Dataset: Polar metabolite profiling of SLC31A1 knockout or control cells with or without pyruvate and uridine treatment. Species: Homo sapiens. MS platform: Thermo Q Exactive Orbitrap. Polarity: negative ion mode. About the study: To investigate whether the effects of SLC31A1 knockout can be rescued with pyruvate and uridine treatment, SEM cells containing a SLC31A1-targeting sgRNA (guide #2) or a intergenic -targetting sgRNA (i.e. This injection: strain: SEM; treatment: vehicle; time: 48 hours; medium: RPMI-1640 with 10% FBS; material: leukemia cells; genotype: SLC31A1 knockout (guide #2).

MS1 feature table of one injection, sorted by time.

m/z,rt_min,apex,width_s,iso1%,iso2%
331.031,9.29,3.3e5,10,10,-
361.022,9.29,3.1e5,22,-,-
392.052,9.29,2.8e5,23,-,-
183.030,9.29,2.7e5,22,-,-
319.079,9.29,2.1e5,6,-,-
394.065,9.29,2.0e5,26,-,-
499.095,9.29,1.8e5,12,-,-
174.992,9.29,1.8e5,9,-,-
366.069,9.29,1.8e5,37,-,-
147.027,9.29,1.6e5,6,-,-
281.052,9.29,1.3e5,6,-,-
355.052,9.29,1.1e5,15,-,-
360.026,9.29,9.5e4,19,-,-
503.103,9.29,9.1e4,3,-,-
257.030,9.29,9.0e4,4,-,-
230.067,9.29,8.5e4,6,-,-
315.036,9.29,8.5e4,4,-,-
221.067,9.29,8.3e4,6,-,-
593.119,9.31,1.2e5,30,-,-
139.004,9.32,3.6e5,18,-,-
256.236,9.32,1.8e5,6,-,-
120.999,9.32,1.7e5,24,-,-
100.012,9.32,1.6e5,10,-,-
325.067,9.32,9.7e4,18,-,-
377.043,9.32,8.7e4,4,-,-
226.036,9.32,8.1e4,4,-,-
74.025,9.34,5.9e5,21,-,-
104.035,9.34,4.9e5,15,-,-
175.006,9.34,3.1e5,7,-,-
336.066,9.34,3.0e5,10,-,-
273.025,9.34,2.3e5,11,-,-
345.083,9.34,2.1e5,12,-,-
166.015,9.34,2.1e5,46,-,-
265.020,9.34,2.0e5,9,-,-
176.020,9.34,1.9e5,6,-,-
125.007,9.34,1.9e5,28,-,-
451.093,9.34,1.6e5,9,-,-
322.078,9.34,1.4e5,10,-,-
185.969,9.34,1.3e5,9,-,-
262.056,9.34,1.2e5,4,-,-
367.090,9.34,1.2e5,45,-,-
84.009,9.34,1.2e5,18,-,-
515.089,9.34,1.0e5,15,-,-
575.109,9.34,9.7e4,24,-,-
382.985,9.34,9.5e4,10,-,-
539.124,9.34,8.1e4,6,-,-
373.078,9.34,7.9e4,4,-,-
466.090,9.34,7.7e4,6,-,-
278.060,9.37,9.6e5,36,-,-
363.057,9.37,3.3e5,13,-,-
344.061,9.37,2.6e5,9,-,-
229.036,9.37,2.5e5,14,-,-
377.073,9.37,2.2e5,28,-,-
321.083,9.37,2.0e5,30,-,-
289.056,9.37,1.8e5,15,-,-
427.074,9.37,1.3e5,16,-,-
258.985,9.37,8.7e4,4,-,-
362.110,9.37,8.0e4,6,-,-
567.123,9.37,7.8e4,6,-,-
428.952,9.39,1.3e5,15,17,-
152.060,9.39,9.3e5,12,-,-
102.056,9.39,8.6e5,10,-,-
175.037,9.39,4.0e5,12,-,-
175.001,9.39,2.9e5,6,-,-
137.036,9.39,2.4e5,47,-,-
147.043,9.39,2.4e5,7,-,-
203.020,9.39,2.4e5,22,-,-
108.042,9.39,2.3e5,9,-,-
278.999,9.39,2.1e5,21,-,-
382.965,9.39,1.3e5,10,-,-
189.041,9.39,1.2e5,6,-,-
231.015,9.39,8.7e4,6,-,-
338.045,9.39,8.0e4,13,-,-
410.028,9.39,7.6e4,15,-,-
168.028,9.42,2.9e5,12,-,-
175.047,9.42,1.7e5,6,-,-
144.030,9.42,1.4e5,22,-,-
537.110,9.42,1.1e5,4,-,-
535.027,9.43,1.0e5,24,18,-
178.992,9.44,3.3e5,73,-,-
427.959,9.44,2.8e5,16,-,-
199.025,9.44,2.6e5,37,-,-
390.081,9.44,1.8e5,9,-,-
319.048,9.44,1.5e5,20,-,-
164.028,9.44,1.4e5,10,-,-
171.103,9.44,1.1e5,9,-,-
417.068,9.44,9.8e4,10,-,-
319.067,9.44,9.3e4,8,-,-
227.202,9.44,7.9e4,6,-,-
257.981,9.46,5.0e5,13,-,-
214.049,9.46,1.2e6,12,-,-
534.123,9.46,6.1e5,7,28,-
175.090,9.46,5.2e5,18,-,-
165.020,9.46,3.7e5,461,-,-
149.046,9.46,1.5e5,33,-,-
100.988,9.46,1.3e5,9,-,-
329.113,9.46,1.2e5,9,-,-
294.083,9.46,1.2e5,10,-,-
276.073,9.46,1.1e5,12,-,-
253.057,9.46,8.3e4,4,-,-
